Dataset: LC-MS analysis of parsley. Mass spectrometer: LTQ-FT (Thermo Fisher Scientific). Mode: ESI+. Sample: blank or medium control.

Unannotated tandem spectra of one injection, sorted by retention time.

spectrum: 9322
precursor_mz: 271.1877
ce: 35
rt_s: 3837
ms2:
  94.968: 2
  107.013: 2
  123.068: 4
  132.918: 4
  135.062: 2
  147.005: 5
  157.089: 6
  159.010: 3
  161.122: 2
  165.201: 5
  169.104: 4
  177.059: 2
  192.940: 6
  203.262: 2
  214.202: 2
  215.116: 4
  230.070: 6
  239.222: 3
  242.889: 2
  253.152: 100
  254.163: 3
  262.022: 3

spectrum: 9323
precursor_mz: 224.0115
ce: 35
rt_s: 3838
ms2:
  104.976: 2
  123.005: 2
  138.983: 1
  145.033: 1
  151.926: 2
  153.010: 5
  167.019: 2
  180.093: 1
  182.902: 100
  187.014: 2
  188.221: 1
  195.187: 1
  196.028: 1
  200.901: 9
  205.155: 7
  207.045: 30
  208.042: 21
  209.158: 7

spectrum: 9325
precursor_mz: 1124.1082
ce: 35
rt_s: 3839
ms2:
  800.518: 38
  992.321: 73
  1059.621: 100
  1105.688: 75

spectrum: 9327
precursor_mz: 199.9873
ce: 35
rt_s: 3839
ms2:
  82.069: 1
  83.034: 1
  84.099: 1
  95.992: 1
  98.103: 2
  99.982: 1
  108.080: 1
  122.061: 2
  158.847: 100
  182.100: 2

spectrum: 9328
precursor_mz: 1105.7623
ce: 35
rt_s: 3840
ms2:
  747.836: 100
  849.109: 36
  1051.578: 59
  1059.849: 54

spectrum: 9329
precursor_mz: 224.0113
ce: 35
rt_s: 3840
ms2:
  136.967: 1
  151.976: 2
  152.947: 5
  154.110: 1
  165.073: 6
  167.057: 1
  180.128: 2
  181.109: 1
  182.972: 100
  187.154: 1
  193.998: 3
  200.897: 4
  205.172: 4
  207.108: 24
  208.116: 19

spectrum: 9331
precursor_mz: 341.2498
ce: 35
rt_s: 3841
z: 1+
ms2:
  109.065: 2
  121.014: 1
  123.059: 1
  135.098: 4
  147.043: 3
  149.084: 1
  157.016: 1
  161.078: 2
  162.963: 2
  169.101: 1
  175.089: 1
  183.048: 1
  187.017: 2
  191.084: 1
  217.246: 2
  231.198: 2
  245.285: 2
  247.242: 4
  300.173: 1
  305.298: 2
  312.268: 2
  323.251: 100

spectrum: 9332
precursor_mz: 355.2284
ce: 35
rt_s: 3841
ms2:
  121.128: 1
  173.176: 2
  176.893: 1
  179.154: 2
  219.179: 1
  243.259: 2
  255.171: 1
  256.821: 1
  261.178: 2
  267.183: 2
  295.069: 2
  297.189: 1
  299.193: 2
  312.388: 1
  313.845: 36
  315.079: 1
  326.384: 11
  327.358: 5
  335.148: 1
  337.287: 100
  338.033: 3

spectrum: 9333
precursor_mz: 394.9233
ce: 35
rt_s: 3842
ms2:
  177.228: 1
  208.919: 1
  217.263: 2
  236.017: 2
  241.070: 1
  262.206: 1
  263.121: 1
  283.119: 2
  296.219: 2
  301.311: 2
  309.297: 2
  319.286: 1
  325.288: 2
  335.716: 5
  341.791: 1
  350.237: 2
  351.237: 4
  353.343: 6
  367.081: 1
  376.312: 15
  377.394: 100
  386.278: 5

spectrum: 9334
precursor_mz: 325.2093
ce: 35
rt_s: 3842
ms2:
  145.117: 1
  212.145: 3
  213.055: 2
  247.297: 3
  268.160: 100
  269.265: 95
  283.212: 1
  284.050: 1
  289.075: 2
  307.159: 15

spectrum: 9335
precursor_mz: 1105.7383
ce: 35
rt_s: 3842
ms2:
  969.153: 44
  1024.375: 17
  1043.911: 45
  1056.897: 20
  1077.349: 100
  1089.040: 65
  1099.938: 50

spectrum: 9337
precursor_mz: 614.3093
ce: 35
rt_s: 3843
ms2:
  195.184: 5
  261.737: 7
  334.924: 8
  393.465: 13
  442.304: 11
  457.493: 15
  458.307: 9
  481.476: 6
  489.518: 11
  514.353: 8
  536.062: 10
  542.409: 8
  556.074: 6
  570.378: 6
  571.016: 15
  574.894: 13
  576.247: 12
  579.013: 5
  585.562: 15
  591.515: 31
  595.257: 11
  596.289: 100

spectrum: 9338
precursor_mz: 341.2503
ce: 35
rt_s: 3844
ms2:
  109.022: 1
  121.049: 2
  123.079: 1
  135.047: 2
  147.066: 2
  148.958: 2
  160.871: 2
  175.061: 2
  183.233: 1
  215.030: 1
  217.093: 2
  244.274: 1
  245.251: 1
  247.297: 4
  297.315: 1
  305.222: 3
  323.267: 100
  325.341: 1

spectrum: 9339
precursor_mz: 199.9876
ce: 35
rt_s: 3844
ms2:
  82.983: 1
  83.957: 1
  158.937: 100

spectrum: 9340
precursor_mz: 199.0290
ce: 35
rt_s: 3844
ms2:
  67.049: 10
  69.063: 25
  72.086: 11
  79.055: 11
  80.933: 36
  83.005: 54
  83.954: 9
  86.096: 12
  93.004: 29
  95.044: 25
  96.981: 52
  100.078: 16
  107.052: 33
  109.032: 9
  111.079: 29
  114.095: 18
  121.043: 31
  125.025: 12
  128.156: 12
  157.979: 100
  163.069: 13
  181.192: 10

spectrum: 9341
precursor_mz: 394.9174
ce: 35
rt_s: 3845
ms2:
  237.068: 3
  241.024: 3
  249.155: 4
  263.305: 3
  264.988: 3
  283.097: 2
  297.334: 3
  300.701: 3
  302.247: 2
  309.230: 2
  316.293: 3
  322.146: 2
  330.035: 4
  335.281: 3
  336.227: 6
  337.321: 5
  348.419: 4
  353.249: 6
  354.200: 9
  359.252: 3
  364.297: 4
  377.415: 100

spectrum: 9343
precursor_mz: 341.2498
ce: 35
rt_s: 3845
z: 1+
ms2:
  121.060: 3
  135.106: 3
  146.924: 2
  161.021: 1
  163.171: 1
  175.140: 2
  187.090: 1
  217.137: 2
  231.151: 2
  243.168: 1
  245.108: 1
  247.303: 6
  283.344: 1
  299.320: 2
  300.113: 1
  322.709: 8
  323.390: 100

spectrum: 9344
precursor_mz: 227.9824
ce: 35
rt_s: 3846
ms2:
  155.059: 1
  168.160: 1
  186.942: 100
  209.056: 1
  210.011: 3
  211.249: 1

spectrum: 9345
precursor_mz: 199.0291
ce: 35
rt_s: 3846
ms2:
  67.036: 9
  69.068: 18
  72.080: 7
  78.994: 10
  81.058: 33
  82.966: 50
  85.986: 8
  92.980: 21
  94.998: 23
  96.963: 47
  99.933: 17
  106.993: 29
  108.960: 6
  111.088: 25
  113.967: 20
  121.021: 28
  125.074: 7
  128.094: 16
  157.962: 100
  163.146: 10
  180.136: 9
  181.095: 15

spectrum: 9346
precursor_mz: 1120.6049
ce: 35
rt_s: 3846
ms2:
  667.168: 25
  793.669: 17
  990.353: 100
  1050.675: 55
  1077.020: 10
  1104.227: 34

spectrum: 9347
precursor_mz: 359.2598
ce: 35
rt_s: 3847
ms2:
  121.049: 1
  135.020: 2
  197.210: 1
  207.133: 2
  247.219: 3
  251.301: 5
  261.280: 2
  265.200: 1
  275.144: 1
  276.158: 3
  287.705: 2
  297.243: 2
  300.085: 2
  307.869: 2
  313.381: 2
  314.182: 1
  315.763: 3
  318.040: 3
  323.342: 18
  339.259: 3
  341.288: 100
  349.216: 2

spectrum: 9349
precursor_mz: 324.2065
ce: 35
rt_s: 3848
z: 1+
ms2:
  212.111: 3
  268.164: 100

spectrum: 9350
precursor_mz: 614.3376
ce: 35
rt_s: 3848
ms2:
  270.995: 17
  284.247: 16
  287.161: 11
  357.042: 18
  421.303: 12
  433.293: 22
  457.948: 15
  465.409: 13
  487.385: 59
  510.488: 12
  523.619: 14
  533.367: 40
  539.682: 20
  552.366: 10
  567.926: 91
  577.722: 54
  582.773: 29
  595.997: 100
  596.850: 35
  597.528: 14
  599.232: 45
  605.683: 9

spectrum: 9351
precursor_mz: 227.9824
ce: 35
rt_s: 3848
ms2:
  95.042: 1
  102.088: 2
  123.027: 2
  125.134: 1
  153.161: 1
  154.146: 1
  186.974: 100
  193.154: 2
  205.063: 1
  207.060: 3
  209.186: 3
  210.140: 7
  211.006: 2

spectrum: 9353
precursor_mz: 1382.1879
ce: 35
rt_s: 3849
ms2:
  1033.431: 60
  1352.668: 100

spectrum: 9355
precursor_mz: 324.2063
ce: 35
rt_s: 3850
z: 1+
ms2:
  212.101: 3
  268.157: 100

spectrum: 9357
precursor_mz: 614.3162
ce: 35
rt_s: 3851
ms2:
  315.231: 15
  359.260: 10
  426.172: 13
  444.122: 12
  461.372: 12
  527.612: 28
  530.836: 13
  533.469: 43
  540.436: 12
  555.376: 9
  567.487: 12
  568.315: 9
  569.125: 10
  572.875: 10
  578.711: 8
  587.715: 51
  593.722: 10
  595.506: 29
  596.389: 100
  597.138: 18
  598.089: 32
  605.295: 69

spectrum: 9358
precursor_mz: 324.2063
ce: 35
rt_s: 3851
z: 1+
ms2:
  149.044: 1
  151.101: 1
  169.203: 1
  170.900: 1
  212.111: 4
  213.160: 2
  247.267: 4
  268.185: 79
  269.162: 100
  279.099: 3
  283.849: 1
  289.223: 1
  307.150: 14

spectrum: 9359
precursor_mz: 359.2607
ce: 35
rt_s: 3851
ms2:
  136.920: 1
  150.969: 2
  202.225: 2
  203.196: 1
  224.981: 1
  247.098: 2
  251.267: 2
  253.283: 1
  255.116: 3
  259.069: 3
  265.333: 2
  271.212: 3
  286.263: 2
  287.309: 2
  312.897: 3
  317.127: 1
  317.840: 3
  323.315: 11
  338.227: 2
  340.336: 22
  341.259: 100
  349.908: 1

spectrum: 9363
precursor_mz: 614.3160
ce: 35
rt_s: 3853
ms2:
  254.317: 18
  270.205: 17
  360.909: 51
  455.447: 47
  462.986: 20
  487.985: 20
  515.138: 27
  517.871: 18
  520.800: 26
  535.351: 18
  554.602: 75
  558.869: 27
  559.564: 39
  562.897: 52
  565.314: 28
  568.084: 57
  572.813: 17
  578.240: 21
  594.364: 24
  595.373: 72
  596.378: 100
  610.226: 18

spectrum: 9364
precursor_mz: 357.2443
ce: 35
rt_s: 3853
ms2:
  149.071: 1
  171.024: 1
  200.926: 2
  213.110: 2
  228.999: 1
  245.287: 3
  297.167: 2
  299.256: 1
  312.924: 1
  314.330: 2
  315.313: 1
  315.965: 9
  321.319: 8
  322.002: 1
  328.334: 2
  339.345: 100

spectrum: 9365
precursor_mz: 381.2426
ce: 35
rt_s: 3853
ms2:
  195.084: 2
  209.049: 3
  220.924: 2
  237.240: 2
  245.970: 2
  251.273: 2
  264.311: 2
  293.188: 5
  295.899: 2
  321.238: 5
  323.364: 2
  324.258: 3
  331.886: 6
  335.161: 9
  340.010: 9
  345.231: 4
  352.666: 2
  353.725: 3
  360.669: 4
  363.283: 100
  371.247: 2
  374.200: 2

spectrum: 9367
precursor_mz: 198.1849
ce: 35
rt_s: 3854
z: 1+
ms2:
  67.002: 11
  69.020: 35
  71.020: 12
  72.013: 12
  79.041: 15
  81.044: 47
  82.946: 100
  86.047: 22
  92.949: 41
  94.994: 41
  96.980: 80
  99.925: 27
  106.934: 54
  108.981: 9
  111.109: 35
  113.951: 26
  120.996: 49
  125.124: 13
  128.088: 18
  156.938: 24
  163.162: 10
  180.176: 19

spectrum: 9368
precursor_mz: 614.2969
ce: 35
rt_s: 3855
ms2:
  281.239: 34
  367.167: 15
  412.019: 11
  444.475: 20
  453.469: 25
  465.319: 38
  508.352: 20
  517.252: 22
  533.308: 17
  534.293: 18
  555.470: 14
  560.042: 14
  567.528: 39
  568.156: 20
  572.858: 43
  577.826: 100
  582.004: 14
  584.096: 16
  585.663: 25
  586.271: 17
  595.186: 26
  596.731: 46

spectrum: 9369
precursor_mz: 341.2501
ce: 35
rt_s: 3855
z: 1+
ms2:
  244.201: 4
  245.249: 1
  302.062: 1
  307.296: 6
  325.223: 100

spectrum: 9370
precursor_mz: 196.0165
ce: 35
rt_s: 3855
ms2:
  90.107: 2
  95.068: 1
  110.027: 4
  112.100: 1
  120.947: 2
  122.134: 3
  133.004: 5
  135.126: 11
  136.003: 2
  138.104: 74
  139.114: 16
  149.042: 7
  150.179: 3
  152.034: 6
  153.082: 4
  154.935: 100
  162.834: 3
  167.834: 5
  172.929: 7
  177.121: 35
  178.180: 20
  180.071: 2

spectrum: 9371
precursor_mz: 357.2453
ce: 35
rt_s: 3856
ms2:
  145.086: 1
  223.134: 1
  241.295: 1
  245.277: 4
  259.319: 1
  269.120: 2
  297.711: 1
  311.275: 2
  313.290: 2
  315.347: 3
  316.040: 5
  321.347: 11
  325.349: 2
  339.285: 100
  340.391: 1
  348.157: 1

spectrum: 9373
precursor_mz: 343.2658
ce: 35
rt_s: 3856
ms2:
  109.032: 3
  123.129: 3
  144.826: 1
  150.890: 2
  159.064: 3
  161.002: 1
  173.169: 2
  177.196: 2
  195.102: 2
  211.195: 1
  239.743: 1
  244.244: 25
  245.218: 9
  247.200: 7
  268.869: 3
  272.319: 3
  284.355: 2
  298.909: 2
  301.264: 4
  307.332: 11
  311.199: 2
  324.809: 100

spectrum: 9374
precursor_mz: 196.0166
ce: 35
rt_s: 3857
ms2:
  83.928: 2
  95.102: 2
  110.032: 2
  121.064: 6
  121.970: 2
  133.145: 3
  135.040: 9
  137.159: 22
  138.084: 71
  139.056: 11
  149.001: 2
  150.055: 4
  153.134: 4
  154.913: 100
  159.065: 3
  168.028: 2
  170.023: 2
  172.785: 2
  177.084: 45
  178.065: 24
  179.190: 5
  186.927: 3

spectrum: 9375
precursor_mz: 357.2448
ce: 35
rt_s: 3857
ms2:
  227.160: 2
  229.287: 1
  245.182: 1
  263.092: 2
  297.055: 2
  311.087: 2
  315.895: 7
  321.288: 10
  339.323: 100
  340.296: 3
  347.912: 1

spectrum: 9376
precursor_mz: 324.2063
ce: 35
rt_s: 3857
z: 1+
ms2:
  163.171: 1
  169.171: 1
  212.052: 3
  213.141: 3
  247.264: 3
  267.217: 2
  268.165: 100
  269.183: 95
  283.992: 2
  289.182: 1
  307.156: 19
  308.197: 1

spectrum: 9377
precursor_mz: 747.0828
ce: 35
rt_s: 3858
ms2:
  298.139: 17
  495.387: 14
  520.324: 30
  524.580: 48
  542.441: 25
  547.181: 52
  559.454: 14
  591.773: 36
  614.601: 12
  630.252: 14
  634.406: 38
  661.602: 17
  663.101: 31
  680.622: 23
  696.244: 51
  700.457: 17
  701.293: 56
  703.789: 26
  719.123: 18
  724.604: 13
  726.177: 17
  728.568: 100

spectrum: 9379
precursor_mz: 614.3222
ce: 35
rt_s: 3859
ms2:
  239.006: 21
  276.940: 20
  467.001: 53
  481.269: 29
  486.975: 34
  488.291: 31
  500.032: 21
  514.312: 26
  534.495: 32
  541.507: 20
  543.593: 23
  550.328: 21
  557.702: 37
  568.640: 55
  570.761: 23
  572.953: 33
  573.706: 24
  581.333: 34
  592.502: 24
  595.601: 100
  596.393: 59
  597.588: 57

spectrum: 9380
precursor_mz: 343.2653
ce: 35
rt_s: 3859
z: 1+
ms2:
  244.295: 4
  247.273: 2
  269.207: 1
  301.342: 1
  302.092: 2
  307.241: 4
  314.381: 5
  325.302: 100

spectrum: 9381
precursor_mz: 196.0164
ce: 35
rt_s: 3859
ms2:
  84.054: 3
  94.985: 3
  111.022: 2
  119.038: 3
  122.009: 2
  133.973: 3
  134.982: 10
  136.003: 4
  137.128: 12
  138.101: 68
  139.073: 12
  149.095: 3
  151.131: 2
  151.940: 3
  154.925: 100
  161.166: 2
  166.930: 3
  168.006: 2
  177.006: 29
  178.079: 23
  179.199: 3
  187.055: 2

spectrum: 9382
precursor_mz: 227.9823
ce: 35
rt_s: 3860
ms2:
  111.082: 1
  144.981: 1
  169.154: 2
  171.978: 1
  186.864: 100
  192.114: 1
  193.039: 3

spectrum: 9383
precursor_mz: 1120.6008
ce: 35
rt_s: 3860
ms2:
  827.686: 25
  868.874: 100
  895.975: 50
  987.428: 60
  1005.116: 33
  1039.595: 20
  1080.022: 43
  1099.796: 73

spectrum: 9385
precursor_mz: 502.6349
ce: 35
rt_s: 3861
ms2:
  209.082: 25
  230.790: 13
  235.132: 11
  298.078: 9
  340.378: 8
  350.312: 20
  365.854: 19
  439.047: 21
  443.987: 22
  456.276: 21
  457.246: 35
  461.165: 20
  465.030: 17
  469.874: 16
  475.529: 15
  476.135: 9
  478.848: 14
  479.564: 14
  484.174: 63
  485.092: 100
  485.764: 12
  487.076: 30

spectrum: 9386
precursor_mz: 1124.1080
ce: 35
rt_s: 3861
ms2:
  780.114: 27
  872.054: 37
  881.134: 11
  892.249: 12
  982.965: 100
  992.161: 19
  1042.494: 20
  1047.060: 22
  1054.248: 20
  1077.750: 26
  1105.445: 8
  1116.045: 25

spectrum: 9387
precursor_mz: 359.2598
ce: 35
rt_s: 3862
ms2:
  149.072: 2
  161.062: 1
  210.949: 1
  227.059: 1
  230.046: 2
  247.307: 3
  253.176: 2
  275.964: 4
  285.046: 2
  296.231: 2
  303.064: 1
  306.856: 1
  312.704: 6
  313.739: 3
  317.095: 1
  317.818: 6
  322.315: 3
  323.303: 22
  341.271: 100
  342.417: 2
  349.785: 4
  350.689: 1

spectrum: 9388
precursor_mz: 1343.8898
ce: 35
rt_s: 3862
ms2:
  1162.993: 26
  1269.534: 53
  1272.587: 60
  1292.293: 100
  1325.916: 68

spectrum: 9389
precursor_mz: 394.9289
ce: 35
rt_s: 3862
ms2:
  148.987: 2
  160.862: 4
  223.212: 3
  249.008: 4
  264.295: 2
  292.365: 3
  293.215: 2
  318.247: 3
  323.235: 5
  331.402: 2
  334.103: 4
  335.416: 8
  341.105: 2
  348.157: 2
  349.042: 10
  354.082: 3
  359.125: 4
  373.876: 7
  377.364: 100
  378.720: 2
  385.291: 7
  386.736: 4

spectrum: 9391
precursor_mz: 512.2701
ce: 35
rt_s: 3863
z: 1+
ms2:
  199.063: 15
  286.756: 90
  308.282: 33
  367.879: 39
  380.434: 17
  406.812: 13
  410.803: 67
  453.312: 33
  457.982: 20
  465.376: 29
  466.059: 54
  466.874: 33
  471.191: 19
  473.538: 14
  483.689: 67
  486.591: 12
  488.653: 13
  493.924: 100
  495.425: 61
  496.768: 18
  497.890: 26
  501.482: 72

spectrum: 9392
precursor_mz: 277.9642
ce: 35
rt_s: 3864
ms2:
  123.104: 3
  161.130: 3
  163.167: 2
  177.028: 3
  187.084: 3
  201.044: 5
  217.181: 3
  218.941: 3
  220.246: 2
  222.040: 6
  231.121: 28
  233.161: 4
  234.249: 11
  235.184: 44
  236.833: 100
  241.743: 2
  250.168: 3
  254.939: 3
  259.107: 21
  260.239: 22
  261.142: 3
  266.795: 4

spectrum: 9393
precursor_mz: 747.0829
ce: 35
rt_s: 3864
ms2:
  275.195: 10
  392.041: 14
  409.213: 22
  431.059: 12
  452.987: 8
  485.137: 24
  533.333: 7
  675.885: 33
  684.759: 52
  692.029: 9
  700.151: 14
  701.194: 42
  703.569: 16
  705.922: 15
  709.349: 69
  717.286: 56
  719.792: 39
  728.005: 24
  729.044: 100
  729.746: 47
  742.153: 44

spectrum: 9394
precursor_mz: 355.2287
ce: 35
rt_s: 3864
ms2:
  119.100: 1
  137.153: 4
  173.186: 3
  189.109: 1
  219.158: 2
  235.291: 1
  239.217: 2
  243.233: 2
  267.058: 3
  283.781: 2
  284.862: 2
  309.288: 2
  313.746: 33
  314.872: 3
  319.186: 6
  327.408: 5
  328.333: 1
  334.013: 3
  337.376: 100

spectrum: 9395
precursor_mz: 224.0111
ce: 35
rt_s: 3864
ms2:
  123.130: 3
  124.947: 2
  139.022: 2
  149.051: 2
  151.994: 3
  153.061: 6
  163.159: 2
  165.098: 3
  176.963: 2
  179.930: 1
  182.954: 100
  194.939: 1
  196.240: 3
  203.214: 3
  205.178: 9
  206.217: 7
  207.134: 31
  208.153: 22
  209.015: 4
  210.100: 2
  211.115: 2
  214.987: 2

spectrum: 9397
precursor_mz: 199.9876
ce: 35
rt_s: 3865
ms2:
  158.875: 100
  176.829: 1

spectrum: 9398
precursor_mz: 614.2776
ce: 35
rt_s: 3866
ms2:
  306.323: 21
  365.274: 52
  371.093: 16
  453.371: 52
  464.445: 20
  468.090: 50
  505.804: 35
  516.202: 22
  533.386: 42
  534.476: 38
  542.518: 27
  547.469: 30
  549.457: 21
  568.951: 50
  573.314: 18
  577.223: 34
  585.683: 32
  589.267: 24
  595.606: 38
  596.368: 100
  597.414: 47
  602.968: 23

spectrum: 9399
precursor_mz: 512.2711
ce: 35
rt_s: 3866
ms2:
  194.051: 12
  230.192: 10
  323.109: 20
  390.256: 9
  391.235: 15
  399.039: 10
  416.666: 19
  424.119: 9
  438.514: 13
  451.543: 14
  465.876: 25
  466.658: 11
  467.269: 37
  468.868: 12
  474.944: 9
  476.265: 67
  477.440: 22
  485.150: 17
  494.269: 100
  495.166: 26
  498.816: 40
  503.767: 21

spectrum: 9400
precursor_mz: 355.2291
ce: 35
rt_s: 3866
ms2:
  136.915: 6
  175.074: 1
  231.089: 1
  243.226: 4
  261.020: 2
  264.897: 2
  267.003: 3
  297.697: 1
  310.752: 2
  313.738: 27
  318.217: 1
  319.383: 4
  326.376: 12
  327.389: 6
  331.262: 4
  331.883: 4
  334.365: 1
  337.365: 100
  339.033: 3
  343.051: 2

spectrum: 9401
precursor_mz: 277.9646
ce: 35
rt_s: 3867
ms2:
  149.037: 3
  175.077: 7
  176.076: 4
  179.152: 7
  188.847: 4
  191.192: 5
  201.075: 4
  205.052: 3
  207.009: 8
  217.095: 4
  218.277: 5
  219.267: 5
  231.185: 32
  232.127: 4
  233.181: 5
  236.285: 33
  236.930: 100
  241.168: 8
  254.988: 6
  256.822: 10
  259.269: 38
  261.048: 4

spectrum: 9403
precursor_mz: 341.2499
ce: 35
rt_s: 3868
ms2:
  107.076: 1
  108.965: 2
  121.009: 2
  135.127: 3
  142.940: 1
  147.016: 3
  149.053: 4
  160.992: 3
  175.169: 1
  189.217: 1
  205.230: 3
  211.124: 1
  217.178: 1
  231.244: 2
  245.266: 2
  247.145: 6
  295.017: 1
  299.314: 2
  305.142: 2
  323.234: 100
